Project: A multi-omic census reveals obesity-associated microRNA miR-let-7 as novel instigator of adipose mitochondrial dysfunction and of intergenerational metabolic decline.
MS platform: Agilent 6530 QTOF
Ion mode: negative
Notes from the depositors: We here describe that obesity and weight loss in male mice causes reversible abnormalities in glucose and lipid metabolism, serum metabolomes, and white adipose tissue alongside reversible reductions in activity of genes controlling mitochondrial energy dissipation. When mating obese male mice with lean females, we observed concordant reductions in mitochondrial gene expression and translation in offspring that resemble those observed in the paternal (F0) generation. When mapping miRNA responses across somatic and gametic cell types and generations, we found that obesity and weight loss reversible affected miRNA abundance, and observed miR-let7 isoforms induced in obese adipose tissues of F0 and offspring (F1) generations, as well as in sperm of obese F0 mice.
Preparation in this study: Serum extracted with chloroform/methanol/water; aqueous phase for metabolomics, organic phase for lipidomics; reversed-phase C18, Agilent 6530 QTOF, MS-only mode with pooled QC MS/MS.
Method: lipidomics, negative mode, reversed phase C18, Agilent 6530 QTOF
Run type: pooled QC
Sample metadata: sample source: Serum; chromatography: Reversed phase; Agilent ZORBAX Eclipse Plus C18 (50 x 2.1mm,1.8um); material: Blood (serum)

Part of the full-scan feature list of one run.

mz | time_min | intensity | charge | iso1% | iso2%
294.180 | 1.11 | 1.3e3 | - | - | -
353.204 | 1.11 | 1.0e3 | - | - | -
218.936 | 1.12 | 1.7e3 | - | - | -
674.390 | 1.12 | 1.5e3 | - | - | -
529.317 | 1.12 | 1.4e3 | - | - | -
279.228 | 1.12 | 1.1e3 | - | - | -
209.004 | 1.12 | 1.0e3 | - | - | -
675.416 | 1.12 | 9.6e2 | - | - | -
181.071 | 1.12 | 2.3e3 | - | - | -
309.175 | 1.12 | 1.8e3 | - | - | -
566.341 | 1.12 | 1.6e3 | - | - | -
400.146 | 1.12 | 1.5e3 | - | - | -
155.002 | 1.12 | 1.3e3 | - | - | -
276.991 | 1.12 | 1.2e3 | - | - | -
557.326 | 1.13 | 1.6e3 | - | - | -
239.062 | 1.13 | 1.5e3 | - | - | -
756.394 | 1.13 | 1.4e3 | 1 | 44 | -
475.237 | 1.13 | 1.3e3 | - | - | -
499.173 | 1.13 | 1.2e3 | - | - | -
113.101 | 1.13 | 1.1e3 | - | - | -
341.112 | 1.13 | 1.1e3 | - | - | -
645.406 | 1.13 | 1.1e3 | - | - | -
607.283 | 1.13 | 1.1e3 | - | - | -
421.155 | 1.13 | 1.0e3 | - | - | -
195.082 | 1.13 | 1.3e3 | - | - | -
697.364 | 1.13 | 1.1e3 | - | - | -
283.031 | 1.13 | 1.0e3 | - | - | -
283.264 | 1.15 | 1.6e3 | - | - | -
559.290 | 1.15 | 1.4e3 | - | - | -
181.009 | 1.15 | 1.2e3 | - | - | -
529.311 | 1.15 | 1.2e3 | - | - | -
305.210 | 1.16 | 2.0e3 | - | - | -
606.362 | 1.16 | 1.5e3 | - | - | -
601.375 | 1.16 | 1.4e3 | - | - | -
600.333 | 1.16 | 9.6e2 | - | - | -
599.323 | 1.16 | 1.8e3 | - | - | -
552.290 | 1.16 | 1.3e3 | - | - | -
686.381 | 1.17 | 1.5e3 | 1 | 52 | -
1074.679 | 1.17 | 1.3e3 | - | - | -
794.339 | 1.17 | 1.2e3 | - | - | -
540.328 | 1.17 | 1.9e3 | - | - | -
240.978 | 1.17 | 1.3e3 | - | - | -
584.348 | 1.18 | 1.9e3 | 1 | 42 | -
638.358 | 1.18 | 1.8e3 | - | - | -
631.383 | 1.18 | 1.3e3 | - | - | -
232.976 | 1.18 | 2.0e3 | - | - | -
599.330 | 1.18 | 1.3e3 | - | - | -
1207.666 | 1.18 | 1.3e3 | 1 | 60 | -
532.305 | 1.18 | 1.1e3 | - | - | -
528.302 | 1.18 | 9.9e2 | - | - | -
292.027 | 1.19 | 2.0e3 | - | - | -
475.227 | 1.19 | 1.3e3 | - | - | -
121.032 | 1.19 | 1.3e3 | - | - | -
435.250 | 1.19 | 1.0e3 | - | - | -
1100.692 | 1.19 | 9.8e2 | - | - | -
224.173 | 1.19 | 2.0e3 | 1 | 25 | -
515.264 | 1.19 | 9.1e2 | - | - | -
1213.683 | 1.20 | 1.4e3 | - | - | -
227.202 | 1.20 | 9.3e2 | - | - | -
614.364 | 1.20 | 2.1e3 | 1 | 37 | -
301.003 | 1.20 | 1.7e3 | - | - | -
236.971 | 1.20 | 1.1e3 | - | - | -
302.999 | 1.20 | 9.5e2 | - | - | -
292.031 | 1.21 | 1.7e3 | - | - | -
457.287 | 1.21 | 1.6e3 | - | - | -
531.333 | 1.21 | 1.3e3 | - | - | -
256.236 | 1.21 | 9.7e2 | - | - | -
60.018 | 1.21 | 2.0e3 | - | - | -
558.341 | 1.21 | 1.5e3 | - | - | -
441.264 | 1.21 | 1.3e3 | - | - | -
297.242 | 1.21 | 1.2e3 | - | - | -
217.122 | 1.21 | 1.0e3 | - | - | -
1099.691 | 1.21 | 1.6e3 | - | - | -
305.212 | 1.22 | 1.5e3 | - | - | -
502.289 | 1.22 | 1.8e3 | 1 | 44 | -
583.357 | 1.22 | 9.5e2 | - | - | -
1571.021 | 1.22 | 9.5e2 | 1 | 82 | -
1595.016 | 1.22 | 9.1e2 | 1 | 51 | -
309.174 | 1.23 | 1.2e3 | - | - | -
277.184 | 1.23 | 1.4e3 | - | - | -
221.021 | 1.23 | 1.0e3 | - | - | -
800.364 | 1.23 | 1.1e3 | - | - | -
352.214 | 1.24 | 1.1e3 | - | - | -
1157.693 | 1.24 | 9.5e2 | 1 | 54 | -
235.170 | 1.24 | 2.2e3 | - | - | -
292.026 | 1.24 | 2.2e3 | - | - | -
1594.015 | 1.24 | 1.7e3 | - | - | -
319.226 | 1.24 | 1.0e3 | - | - | -
535.284 | 1.24 | 9.1e2 | - | - | -
668.342 | 1.25 | 2.1e3 | - | - | -
195.084 | 1.25 | 9.6e2 | - | - | -
240.974 | 1.27 | 1.1e3 | - | - | -
717.422 | 1.27 | 9.7e2 | - | - | -
113.071 | 1.29 | 1.5e3 | - | - | -
253.030 | 1.29 | 1.0e3 | - | - | -
513.319 | 1.30 | 1.9e3 | - | - | -
295.226 | 1.30 | 1.6e3 | - | - | -
292.030 | 1.30 | 1.6e3 | - | - | -
638.347 | 1.30 | 9.8e2 | - | - | -
197.049 | 1.30 | 1.1e3 | - | - | -
374.993 | 1.31 | 9.0e2 | - | - | -
624.315 | 1.31 | 2.2e3 | 1 | 37 | -
211.170 | 1.31 | 1.5e3 | - | - | -
739.360 | 1.31 | 9.7e2 | - | - | -
224.025 | 1.32 | 1.5e3 | - | - | -
543.325 | 1.32 | 1.6e3 | - | - | -
241.061 | 1.32 | 1.4e3 | - | - | -
598.369 | 1.32 | 1.1e3 | 1 | 50 | -
475.213 | 1.32 | 1.1e3 | - | - | -
363.178 | 1.32 | 1.1e3 | - | - | -
341.112 | 1.33 | 1.0e3 | - | - | -
241.057 | 1.33 | 1.5e3 | 1 | 28 | -
165.041 | 1.33 | 1.5e3 | - | - | -
218.933 | 1.34 | 2.0e3 | - | - | -
225.061 | 1.34 | 1.5e3 | - | - | -
221.022 | 1.34 | 1.0e3 | - | - | -
225.007 | 1.34 | 1.3e3 | - | - | -
363.173 | 1.34 | 1.1e3 | - | - | -
1183.709 | 1.35 | 1.0e3 | - | - | -
241.217 | 1.35 | 9.6e2 | - | - | -
566.344 | 1.35 | 9.1e2 | - | - | -
820.355 | 1.35 | 1.2e3 | - | - | -
581.620 | 1.36 | 1.2e3 | - | - | -
634.335 | 1.36 | 1.0e3 | - | - | -
269.093 | 1.36 | 9.3e2 | - | - | -
506.324 | 1.36 | 2.1e3 | - | - | -
279.232 | 1.36 | 1.2e3 | - | - | -
826.370 | 1.37 | 1.1e3 | - | - | -
320.193 | 1.37 | 1.2e3 | - | - | -
291.007 | 1.37 | 1.2e3 | - | - | -
224.029 | 1.37 | 1.0e3 | - | - | -
664.384 | 1.37 | 9.4e2 | - | - | -
745.373 | 1.38 | 1.1e3 | - | - | -
543.333 | 1.38 | 1.1e3 | 1 | 36 | -
306.025 | 1.38 | 1.0e3 | - | - | -
401.192 | 1.39 | 1.8e3 | - | - | -
367.231 | 1.39 | 1.7e3 | 1 | 25 | -
902.354 | 1.39 | 9.2e2 | 1 | 50 | -
225.003 | 1.39 | 1.1e3 | - | - | -
469.296 | 1.40 | 1.9e3 | 1 | 37 | -
560.298 | 1.40 | 1.2e3 | - | - | -
557.351 | 1.41 | 1.6e3 | - | - | -
233.026 | 1.41 | 9.9e2 | - | - | -
171.099 | 1.42 | 1.1e3 | - | - | -
673.395 | 1.42 | 1.1e3 | - | - | -
353.219 | 1.43 | 1.9e3 | - | - | -
569.355 | 1.43 | 1.3e3 | - | - | -
479.296 | 1.43 | 1.8e3 | - | - | -
217.123 | 1.44 | 1.2e3 | - | - | -
256.235 | 1.44 | 1.1e3 | - | - | -
415.309 | 1.44 | 9.4e2 | - | - | -
353.214 | 1.44 | 2.2e3 | - | - | -
279.232 | 1.44 | 1.1e3 | - | - | -
121.033 | 1.44 | 9.5e2 | - | - | -
469.029 | 1.45 | 1.2e3 | - | - | -
425.270 | 1.45 | 1.2e3 | - | - | -
291.007 | 1.45 | 1.1e3 | - | - | -
227.200 | 1.45 | 1.0e3 | - | - | -
306.027 | 1.45 | 9.3e2 | - | - | -
221.022 | 1.46 | 1.0e3 | - | - | -
309.180 | 1.46 | 9.9e2 | - | - | -
225.003 | 1.47 | 1.3e3 | - | - | -
454.263 | 1.47 | 1.5e3 | - | - | -
197.049 | 1.47 | 1.3e3 | - | - | -
341.109 | 1.47 | 1.2e3 | - | - | -
256.238 | 1.47 | 9.1e2 | - | - | -
629.366 | 1.48 | 1.5e3 | - | - | -
305.215 | 1.48 | 1.1e3 | - | - | -
498.292 | 1.48 | 9.9e2 | - | - | -
630.374 | 1.49 | 1.4e3 | - | - | -
174.003 | 1.49 | 9.1e2 | - | - | -
421.158 | 1.50 | 1.4e3 | - | - | -
217.122 | 1.50 | 1.2e3 | - | - | -
536.261 | 1.50 | 1.1e3 | - | - | -
225.000 | 1.51 | 1.3e3 | - | - | -
309.177 | 1.52 | 1.3e3 | - | - | -
155.000 | 1.53 | 1.1e3 | - | - | -
340.125 | 1.53 | 9.6e2 | - | - | -
511.363 | 1.53 | 1.3e3 | - | - | -
113.102 | 1.53 | 1.1e3 | - | - | -
155.002 | 1.54 | 9.5e2 | - | - | -
456.995 | 1.55 | 9.3e2 | - | - | -
227.198 | 1.55 | 9.1e2 | - | - | -
387.272 | 1.56 | 1.0e3 | - | - | -
101.002 | 1.56 | 1.2e3 | - | - | -
353.201 | 1.56 | 1.0e3 | - | - | -
341.109 | 1.56 | 1.2e3 | - | - | -
233.030 | 1.56 | 1.2e3 | - | - | -
219.004 | 1.56 | 9.4e2 | - | - | -
159.975 | 1.57 | 1.3e3 | - | - | -
374.993 | 1.58 | 1.3e3 | - | - | -
113.070 | 1.58 | 1.9e3 | - | - | -
276.991 | 1.58 | 1.4e3 | - | - | -
1034.328 | 1.58 | 1.0e3 | - | - | -
401.134 | 1.58 | 1.2e3 | - | - | -
436.283 | 1.58 | 9.6e2 | - | - | -
233.028 | 1.59 | 1.5e3 | - | - | -
568.353 | 1.59 | 1.3e3 | - | - | -
179.055 | 1.60 | 9.7e2 | - | - | -
456.995 | 1.60 | 1.2e3 | - | - | -
